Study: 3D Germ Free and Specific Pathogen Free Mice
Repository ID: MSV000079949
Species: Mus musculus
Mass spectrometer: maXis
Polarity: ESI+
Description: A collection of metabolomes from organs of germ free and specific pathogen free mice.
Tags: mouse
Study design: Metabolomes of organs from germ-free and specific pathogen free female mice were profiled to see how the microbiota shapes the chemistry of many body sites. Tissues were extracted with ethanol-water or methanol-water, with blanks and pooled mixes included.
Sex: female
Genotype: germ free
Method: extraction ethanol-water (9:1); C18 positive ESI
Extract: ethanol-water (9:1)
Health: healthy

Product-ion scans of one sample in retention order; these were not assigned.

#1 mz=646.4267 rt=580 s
mz 234.151 intens 27 | mz 278.131 intens 19 | mz 283.117 intens 21 | mz 536.317 intens 22 | mz 537.255 intens 19 | mz 586.401 intens 22 |
mz 589.374 intens 18 | mz 643.583 intens 18 | mz 644.410 intens 76 | mz 646.427 intens 100

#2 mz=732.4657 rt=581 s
mz 184.072 intens 36 | mz 306.168 intens 26 | mz 483.367 intens 9 | mz 560.314 intens 10 | mz 612.423 intens 7 | mz 672.445 intens 17 |
mz 673.444 intens 13 | mz 728.997 intens 13 | mz 730.453 intens 10 | mz 732.467 intens 100

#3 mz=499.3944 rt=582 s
mz 87.046 intens 9 | mz 91.058 intens 8 | mz 135.006 intens 9 | mz 137.061 intens 10 | mz 198.089 intens 8 | mz 219.212 intens 8 |
mz 373.159 intens 8 | mz 497.231 intens 8 | mz 497.399 intens 12 | mz 499.397 intens 100

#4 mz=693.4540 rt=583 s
mz 123.065 intens 7 | mz 211.094 intens 16 | mz 407.491 intens 7 | mz 437.217 intens 15 | mz 483.366 intens 8 | mz 505.349 intens 16 |
mz 506.356 intens 11 | mz 691.441 intens 12 | mz 691.453 intens 17 | mz 693.453 intens 100

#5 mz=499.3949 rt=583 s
mz 122.107 intens 9 | mz 143.085 intens 9 | mz 156.092 intens 9 | mz 175.150 intens 10 | mz 191.148 intens 9 | mz 196.854 intens 9 |
mz 333.275 intens 8 | mz 379.208 intens 8 | mz 480.264 intens 9 | mz 499.397 intens 100

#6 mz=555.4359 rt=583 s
mz 181.122 intens 48 | mz 182.122 intens 9 | mz 206.115 intens 9 | mz 208.134 intens 16 | mz 236.128 intens 100 | mz 237.133 intens 19 |
mz 252.126 intens 14 | mz 334.124 intens 13 | mz 446.249 intens 22 | mz 553.392 intens 11

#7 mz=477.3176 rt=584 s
mz 99.045 intens 18 | mz 153.054 intens 40 | mz 243.198 intens 23 | mz 311.291 intens 17 | mz 317.123 intens 15 | mz 365.196 intens 60 |
mz 366.202 intens 18 | mz 475.284 intens 21 | mz 475.374 intens 16 | mz 477.318 intens 100

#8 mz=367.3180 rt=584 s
mz 93.073 intens 16 | mz 95.087 intens 18 | mz 97.098 intens 16 | mz 131.084 intens 16 | mz 183.192 intens 18 | mz 184.166 intens 30 |
mz 305.174 intens 16 | mz 323.226 intens 16 | mz 324.327 intens 100 | mz 335.183 intens 16

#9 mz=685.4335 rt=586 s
mz 129.097 intens 4 | mz 163.146 intens 4 | mz 250.147 intens 5 | mz 356.893 intens 4 | mz 390.305 intens 5 | mz 497.262 intens 5 |
mz 587.467 intens 5 | mz 629.499 intens 5 | mz 643.534 intens 4 | mz 685.434 intens 100

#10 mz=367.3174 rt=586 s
mz 121.107 intens 20 | mz 150.998 intens 20 | mz 158.018 intens 20 | mz 164.107 intens 20 | mz 182.143 intens 20 | mz 216.092 intens 22 |
mz 269.184 intens 21 | mz 324.328 intens 100 | mz 324.390 intens 22 | mz 327.983 intens 18

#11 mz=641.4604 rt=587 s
mz 234.150 intens 27 | mz 244.135 intens 19 | mz 262.146 intens 29 | mz 278.136 intens 34 | mz 280.154 intens 100 | mz 281.156 intens 27 |
mz 298.163 intens 36 | mz 474.284 intens 17 | mz 477.318 intens 52 | mz 478.320 intens 22

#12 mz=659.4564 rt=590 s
mz 223.142 intens 11 | mz 353.208 intens 11 | mz 417.278 intens 10 | mz 465.337 intens 11 | mz 495.265 intens 27 | mz 547.326 intens 9 |
mz 551.326 intens 10 | mz 599.434 intens 11 | mz 607.385 intens 11 | mz 659.457 intens 100

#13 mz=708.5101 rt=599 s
mz 495.263 intens 54 | mz 496.267 intens 33 | mz 551.330 intens 100 | mz 552.330 intens 25 | mz 553.330 intens 16 | mz 607.390 intens 93 |
mz 608.390 intens 47 | mz 609.392 intens 17 | mz 663.451 intens 80 | mz 664.450 intens 36

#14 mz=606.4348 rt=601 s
mz 177.089 intens 18 | mz 235.140 intens 22 | mz 258.149 intens 19 | mz 276.158 intens 100 | mz 322.162 intens 43 | mz 323.173 intens 29 |
mz 336.179 intens 24 | mz 434.292 intens 54 | mz 603.405 intens 18 | mz 606.432 intens 50

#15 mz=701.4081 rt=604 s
mz 149.041 intens 25 | mz 177.116 intens 13 | mz 340.224 intens 13 | mz 363.105 intens 15 | mz 402.279 intens 16 | mz 493.297 intens 15 |
mz 698.452 intens 29 | mz 698.951 intens 31 | mz 699.443 intens 52 | mz 701.406 intens 100

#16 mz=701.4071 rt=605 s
mz 118.086 intens 17 | mz 203.123 intens 17 | mz 251.952 intens 16 | mz 371.080 intens 16 | mz 400.097 intens 17 | mz 501.309 intens 16 |
mz 511.400 intens 18 | mz 698.952 intens 31 | mz 699.448 intens 20 | mz 701.409 intens 100

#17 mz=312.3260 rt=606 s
mz 99.083 intens 9 | mz 102.091 intens 9 | mz 116.109 intens 10 | mz 135.016 intens 7 | mz 156.097 intens 8 | mz 158.157 intens 13 |
mz 184.171 intens 7 | mz 212.156 intens 8 | mz 268.291 intens 8 | mz 312.323 intens 100

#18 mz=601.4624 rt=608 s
mz 95.093 intens 8 | mz 144.932 intens 7 | mz 156.107 intens 6 | mz 275.182 intens 7 | mz 306.940 intens 6 | mz 416.022 intens 7 |
mz 416.127 intens 7 | mz 432.030 intens 7 | mz 529.365 intens 7 | mz 601.463 intens 100

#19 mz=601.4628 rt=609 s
mz 124.092 intens 8 | mz 218.122 intens 6 | mz 281.186 intens 6 | mz 296.338 intens 7 | mz 421.261 intens 6 | mz 422.267 intens 8 |
mz 439.374 intens 6 | mz 488.335 intens 7 | mz 518.685 intens 7 | mz 601.464 intens 100

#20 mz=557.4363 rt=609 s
mz 103.019 intens 6 | mz 109.100 intens 6 | mz 162.056 intens 6 | mz 254.146 intens 6 | mz 476.009 intens 6 | mz 504.496 intens 6 |
mz 536.957 intens 6 | mz 554.276 intens 6 | mz 555.564 intens 7 | mz 557.437 intens 100

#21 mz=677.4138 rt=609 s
mz 239.092 intens 18 | mz 495.266 intens 77 | mz 496.271 intens 17 | mz 551.327 intens 100 | mz 552.329 intens 30 | mz 607.389 intens 72 |
mz 608.392 intens 24 | mz 663.451 intens 76 | mz 675.453 intens 16 | mz 677.412 intens 30

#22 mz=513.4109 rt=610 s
mz 97.067 intens 3 | mz 103.013 intens 3 | mz 133.087 intens 4 | mz 155.041 intens 3 | mz 181.952 intens 3 | mz 205.065 intens 3 |
mz 381.803 intens 3 | mz 438.512 intens 3 | mz 469.325 intens 3 | mz 513.411 intens 100

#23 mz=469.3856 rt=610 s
mz 109.103 intens 7 | mz 229.083 intens 9 | mz 272.052 intens 7 | mz 295.835 intens 8 | mz 339.271 intens 8 | mz 343.325 intens 7 |
mz 463.386 intens 7 | mz 466.526 intens 14 | mz 467.532 intens 8 | mz 469.385 intens 100

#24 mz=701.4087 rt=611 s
mz 223.066 intens 29 | mz 225.044 intens 33 | mz 282.056 intens 31 | mz 297.077 intens 33 | mz 299.063 intens 51 | mz 341.016 intens 24 |
mz 355.071 intens 100 | mz 356.073 intens 31 | mz 429.080 intens 24 | mz 701.414 intens 64

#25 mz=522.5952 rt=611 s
mz 83.982 intens 8 | mz 123.120 intens 8 | mz 136.988 intens 11 | mz 154.094 intens 9 | mz 298.349 intens 8 | mz 340.877 intens 8 |
mz 381.322 intens 11 | mz 382.336 intens 11 | mz 447.319 intens 9 | mz 522.596 intens 100

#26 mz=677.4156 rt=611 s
mz 239.089 intens 29 | mz 495.265 intens 71 | mz 496.264 intens 27 | mz 551.328 intens 95 | mz 552.336 intens 30 | mz 607.389 intens 100 |
mz 608.392 intens 35 | mz 663.453 intens 63 | mz 664.452 intens 23 | mz 677.416 intens 91

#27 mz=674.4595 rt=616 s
mz 169.136 intens 17 | mz 293.167 intens 23 | mz 294.131 intens 46 | mz 322.210 intens 22 | mz 335.219 intens 26 | mz 391.280 intens 27 |
mz 422.252 intens 17 | mz 477.314 intens 18 | mz 614.446 intens 18 | mz 674.458 intens 100

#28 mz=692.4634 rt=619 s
mz 251.092 intens 38 | mz 253.095 intens 21 | mz 269.095 intens 20 | mz 288.156 intens 18 | mz 337.005 intens 18 | mz 629.476 intens 19 |
mz 688.473 intens 40 | mz 689.470 intens 100 | mz 690.482 intens 32 | mz 692.466 intens 71

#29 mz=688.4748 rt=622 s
mz 177.113 intens 6 | mz 251.092 intens 11 | mz 308.149 intens 11 | mz 309.148 intens 7 | mz 516.330 intens 7 | mz 628.452 intens 22 |
mz 629.457 intens 6 | mz 685.437 intens 20 | mz 686.451 intens 25 | mz 688.474 intens 100

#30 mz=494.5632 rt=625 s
mz 107.970 intens 18 | mz 121.101 intens 19 | mz 135.002 intens 18 | mz 184.892 intens 17 | mz 190.907 intens 19 | mz 217.049 intens 21 |
mz 242.281 intens 18 | mz 479.111 intens 18 | mz 491.321 intens 19 | mz 494.565 intens 100

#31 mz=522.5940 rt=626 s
mz 137.128 intens 13 | mz 191.113 intens 13 | mz 207.176 intens 12 | mz 250.145 intens 18 | mz 251.149 intens 16 | mz 261.111 intens 15 |
mz 381.330 intens 14 | mz 383.136 intens 12 | mz 457.020 intens 13 | mz 522.595 intens 100

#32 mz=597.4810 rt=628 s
mz 134.061 intens 17 | mz 184.890 intens 23 | mz 190.122 intens 21 | mz 192.142 intens 33 | mz 195.065 intens 18 | mz 262.106 intens 50 |
mz 264.123 intens 91 | mz 488.298 intens 100 | mz 489.292 intens 20 | mz 595.347 intens 18

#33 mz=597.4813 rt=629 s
mz 121.066 intens 22 | mz 192.138 intens 27 | mz 236.122 intens 22 | mz 262.114 intens 25 | mz 264.122 intens 100 | mz 281.136 intens 22 |
mz 371.160 intens 30 | mz 376.175 intens 19 | mz 444.305 intens 20 | mz 488.295 intens 33

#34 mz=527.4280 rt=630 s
mz 143.119 intens 15 | mz 255.162 intens 17 | mz 273.148 intens 17 | mz 332.028 intens 15 | mz 467.946 intens 16 | mz 471.233 intens 16 |
mz 472.377 intens 15 | mz 524.600 intens 15 | mz 525.423 intens 23 | mz 527.425 intens 100

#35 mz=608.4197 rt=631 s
mz 245.133 intens 27 | mz 255.241 intens 21 | mz 362.144 intens 22 | mz 493.056 intens 29 | mz 494.275 intens 26 | mz 495.291 intens 81 |
mz 605.402 intens 100 | mz 605.450 intens 25 | mz 606.414 intens 27 | mz 608.424 intens 47

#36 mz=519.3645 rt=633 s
mz 143.009 intens 22 | mz 309.236 intens 23 | mz 407.237 intens 92 | mz 408.233 intens 32 | mz 461.358 intens 21 | mz 516.353 intens 25 |
mz 517.349 intens 28 | mz 517.390 intens 31 | mz 517.421 intens 22 | mz 519.364 intens 100

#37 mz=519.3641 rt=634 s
mz 99.122 intens 14 | mz 129.070 intens 13 | mz 298.344 intens 14 | mz 407.238 intens 46 | mz 408.253 intens 15 | mz 487.681 intens 15 |
mz 516.360 intens 23 | mz 517.334 intens 31 | mz 517.380 intens 18 | mz 519.363 intens 100

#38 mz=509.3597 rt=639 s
mz 137.061 intens 19 | mz 177.113 intens 17 | mz 256.258 intens 26 | mz 280.031 intens 21 | mz 283.256 intens 20 | mz 295.193 intens 23 |
mz 323.234 intens 19 | mz 408.788 intens 33 | mz 507.256 intens 17 | mz 509.357 intens 100

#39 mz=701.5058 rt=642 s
mz 157.123 intens 21 | mz 371.176 intens 11 | mz 412.994 intens 11 | mz 459.315 intens 15 | mz 460.308 intens 12 | mz 461.334 intens 11 |
mz 495.021 intens 11 | mz 589.374 intens 14 | mz 625.917 intens 13 | mz 701.505 intens 100

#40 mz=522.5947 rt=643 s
mz 134.027 intens 10 | mz 167.108 intens 9 | mz 213.011 intens 10 | mz 285.818 intens 9 | mz 357.135 intens 14 | mz 381.327 intens 16 |
mz 457.321 intens 14 | mz 504.768 intens 9 | mz 520.612 intens 10 | mz 522.597 intens 100

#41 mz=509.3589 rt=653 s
mz 135.080 intens 11 | mz 142.941 intens 21 | mz 285.110 intens 11 | mz 342.244 intens 10 | mz 371.159 intens 10 | mz 397.231 intens 32 |
mz 453.127 intens 11 | mz 506.339 intens 14 | mz 507.323 intens 11 | mz 509.356 intens 100

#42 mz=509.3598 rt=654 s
mz 135.003 intens 10 | mz 142.940 intens 34 | mz 185.112 intens 12 | mz 283.173 intens 12 | mz 372.188 intens 12 | mz 397.237 intens 14 |
mz 398.240 intens 19 | mz 469.327 intens 19 | mz 507.308 intens 12 | mz 509.359 intens 100

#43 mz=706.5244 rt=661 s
mz 91.000 intens 13 | mz 307.150 intens 15 | mz 432.279 intens 13 | mz 482.269 intens 21 | mz 495.270 intens 14 | mz 594.513 intens 19 |
mz 663.444 intens 14 | mz 702.518 intens 18 | mz 703.511 intens 38 | mz 706.523 intens 100

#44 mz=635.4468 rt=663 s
mz 161.975 intens 4 | mz 216.923 intens 5 | mz 467.258 intens 6 | mz 521.309 intens 19 | mz 522.311 intens 6 | mz 523.319 intens 11 |
mz 524.335 intens 8 | mz 574.445 intens 4 | mz 633.432 intens 40 | mz 635.448 intens 100

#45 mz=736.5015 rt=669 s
mz 81.069 intens 30 | mz 193.089 intens 34 | mz 221.078 intens 35 | mz 239.089 intens 70 | mz 257.098 intens 31 | mz 293.177 intens 30 |
mz 733.484 intens 91 | mz 733.989 intens 81 | mz 734.496 intens 92 | mz 736.497 intens 100

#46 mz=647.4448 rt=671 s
mz 190.123 intens 26 | mz 229.072 intens 32 | mz 286.145 intens 21 | mz 322.163 intens 31 | mz 378.224 intens 27 | mz 490.359 intens 21 |
mz 535.329 intens 28 | mz 587.425 intens 18 | mz 645.488 intens 17 | mz 647.446 intens 100

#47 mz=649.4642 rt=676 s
mz 213.076 intens 22 | mz 322.162 intens 12 | mz 461.241 intens 11 | mz 535.320 intens 19 | mz 537.344 intens 11 | mz 588.435 intens 12 |
mz 589.449 intens 14 | mz 647.320 intens 12 | mz 647.445 intens 89 | mz 649.463 intens 100

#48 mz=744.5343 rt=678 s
mz 200.120 intens 17 | mz 306.130 intens 16 | mz 308.146 intens 16 | mz 371.140 intens 17 | mz 415.949 intens 17 | mz 516.327 intens 17 |
mz 700.418 intens 19 | mz 741.432 intens 24 | mz 742.526 intens 19 | mz 744.534 intens 100

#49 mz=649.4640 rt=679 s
mz 213.077 intens 22 | mz 365.193 intens 7 | mz 477.320 intens 8 | mz 535.317 intens 11 | mz 537.342 intens 20 | mz 538.345 intens 13 |
mz 589.443 intens 19 | mz 590.448 intens 6 | mz 647.448 intens 41 | mz 649.462 intens 100

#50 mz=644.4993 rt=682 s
mz 107.972 intens 43 | mz 174.940 intens 27 | mz 193.046 intens 40 | mz 213.076 intens 100 | mz 214.079 intens 39 | mz 315.215 intens 34 |
mz 344.210 intens 37 | mz 391.273 intens 50 | mz 535.323 intens 44 | mz 642.438 intens 44

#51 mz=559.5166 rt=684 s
mz 110.927 intens 20 | mz 126.104 intens 23 | mz 143.109 intens 22 | mz 207.174 intens 23 | mz 213.110 intens 21 | mz 214.992 intens 20 |
mz 218.921 intens 28 | mz 433.197 intens 20 | mz 556.577 intens 20 | mz 559.516 intens 100

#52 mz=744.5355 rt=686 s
mz 269.104 intens 11 | mz 308.151 intens 22 | mz 385.103 intens 7 | mz 523.278 intens 6 | mz 630.395 intens 7 | mz 632.408 intens 8 |
mz 684.519 intens 10 | mz 685.506 intens 10 | mz 742.518 intens 20 | mz 744.535 intens 100

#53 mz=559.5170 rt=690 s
mz 90.964 intens 19 | mz 162.054 intens 15 | mz 233.078 intens 15 | mz 262.105 intens 16 | mz 352.808 intens 16 | mz 363.181 intens 17 |
mz 450.292 intens 16 | mz 512.804 intens 17 | mz 557.437 intens 42 | mz 559.519 intens 100

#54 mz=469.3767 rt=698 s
mz 244.094 intens 29 | mz 271.308 intens 29 | mz 287.171 intens 100 | mz 349.303 intens 29 | mz 353.125 intens 28 | mz 371.161 intens 28 |
mz 413.326 intens 29 | mz 427.264 intens 27 | mz 466.529 intens 31 | mz 469.380 intens 81

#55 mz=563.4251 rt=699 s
mz 135.003 intens 18 | mz 282.277 intens 32 | mz 357.209 intens 18 | mz 421.167 intens 18 | mz 515.329 intens 28 | mz 560.517 intens 35 |
mz 561.326 intens 100 | mz 561.397 intens 36 | mz 561.506 intens 29 | mz 563.423 intens 23

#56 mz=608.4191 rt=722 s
mz 87.050 intens 8 | mz 88.047 intens 6 | mz 179.076 intens 6 | mz 237.120 intens 5 | mz 258.718 intens 6 | mz 259.124 intens 6 |
mz 405.207 intens 6 | mz 488.204 intens 6 | mz 605.400 intens 8 | mz 608.423 intens 100

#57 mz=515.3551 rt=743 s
mz 197.077 intens 18 | mz 226.952 intens 21 | mz 256.258 intens 19 | mz 271.148 intens 18 | mz 310.840 intens 22 | mz 368.665 intens 22 |
mz 412.275 intens 21 | mz 450.119 intens 20 | mz 469.315 intens 26 | mz 515.355 intens 100

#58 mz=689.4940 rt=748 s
mz 163.001 intens 19 | mz 181.945 intens 18 | mz 226.946 intens 33 | mz 241.063 intens 16 | mz 259.133 intens 15 | mz 264.023 intens 16 |
mz 488.771 intens 16 | mz 686.429 intens 19 | mz 686.505 intens 16 | mz 689.498 intens 100

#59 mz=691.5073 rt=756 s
mz 87.048 intens 14 | mz 158.966 intens 19 | mz 226.950 intens 18 | mz 577.371 intens 22 | mz 578.387 intens 18 | mz 579.375 intens 24 |
mz 635.441 intens 14 | mz 689.444 intens 29 | mz 689.491 intens 59 | mz 691.511 intens 100

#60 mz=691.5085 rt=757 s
mz 200.122 intens 15 | mz 226.951 intens 14 | mz 350.981 intens 13 | mz 563.247 intens 14 | mz 577.370 intens 16 | mz 579.407 intens 18 |
mz 580.401 intens 14 | mz 689.434 intens 19 | mz 689.497 intens 60 | mz 691.507 intens 100

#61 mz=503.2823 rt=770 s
mz 80.950 intens 17 | mz 96.924 intens 13 | mz 101.061 intens 13 | mz 264.259 intens 17 | mz 371.159 intens 15 | mz 399.237 intens 15 |
mz 457.273 intens 21 | mz 501.334 intens 16 | mz 501.461 intens 31 | mz 503.283 intens 100

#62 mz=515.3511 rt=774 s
mz 135.003 intens 16 | mz 186.896 intens 21 | mz 226.758 intens 16 | mz 256.261 intens 41 | mz 283.262 intens 24 | mz 284.282 intens 17 |
mz 427.983 intens 16 | mz 469.320 intens 21 | mz 470.737 intens 19 | mz 515.357 intens 100

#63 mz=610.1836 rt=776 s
mz 167.060 intens 23 | mz 221.086 intens 32 | mz 239.095 intens 24 | mz 281.055 intens 21 | mz 285.009 intens 56 | mz 303.017 intens 23 |
mz 355.069 intens 100 | mz 356.069 intens 40 | mz 357.068 intens 44 | mz 418.995 intens 22

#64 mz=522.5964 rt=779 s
mz 90.977 intens 13 | mz 124.090 intens 23 | mz 124.119 intens 11 | mz 125.084 intens 12 | mz 197.080 intens 13 | mz 210.126 intens 12 |
mz 227.048 intens 12 | mz 242.293 intens 10 | mz 267.127 intens 11 | mz 522.595 intens 100

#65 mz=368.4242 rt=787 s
mz 81.069 intens 5 | mz 97.106 intens 6 | mz 165.166 intens 8 | mz 241.177 intens 4 | mz 246.158 intens 4 | mz 311.850 intens 5 |
mz 324.326 intens 37 | mz 325.336 intens 7 | mz 332.183 intens 4 | mz 368.426 intens 100

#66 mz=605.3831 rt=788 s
mz 72.045 intens 10 | mz 90.981 intens 8 | mz 282.037 intens 9 | mz 408.655 intens 8 | mz 468.062 intens 9 | mz 537.393 intens 100 |
mz 537.510 intens 10 | mz 538.396 intens 35 | mz 539.390 intens 12 | mz 603.406 intens 46

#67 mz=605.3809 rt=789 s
mz 87.044 intens 9 | mz 216.920 intens 9 | mz 232.957 intens 8 | mz 409.371 intens 8 | mz 461.296 intens 9 | mz 537.392 intens 100 |
mz 538.396 intens 29 | mz 539.392 intens 17 | mz 603.405 intens 23 | mz 605.373 intens 9

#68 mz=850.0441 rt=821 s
mz 248.932 intens 19 | mz 566.198 intens 19 | mz 567.452 intens 18 | mz 618.198 intens 18 | mz 620.721 intens 19 | mz 760.249 intens 21 |
mz 808.001 intens 100 | mz 808.990 intens 19 | mz 809.552 intens 23 | mz 810.005 intens 23

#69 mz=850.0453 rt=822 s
mz 216.141 intens 11 | mz 260.896 intens 13 | mz 453.291 intens 12 | mz 568.135 intens 12 | mz 574.430 intens 12 | mz 665.751 intens 14 |
mz 685.582 intens 14 | mz 689.914 intens 13 | mz 808.002 intens 100 | mz 809.002 intens 36

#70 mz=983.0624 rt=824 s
mz 639.573 intens 17 | mz 730.859 intens 21 | mz 760.090 intens 17 | mz 807.048 intens 16 | mz 826.449 intens 16 | mz 856.090 intens 22 |
mz 922.012 intens 100 | mz 923.006 intens 26 | mz 927.682 intens 19 | mz 943.985 intens 23

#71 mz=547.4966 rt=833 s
mz 115.962 intens 100 | mz 133.971 intens 27 | mz 184.947 intens 16 | mz 373.350 intens 14 | mz 439.462 intens 15 | mz 491.124 intens 15 |
mz 510.011 intens 19 | mz 526.517 intens 20 | mz 526.984 intens 28 | mz 536.989 intens 16
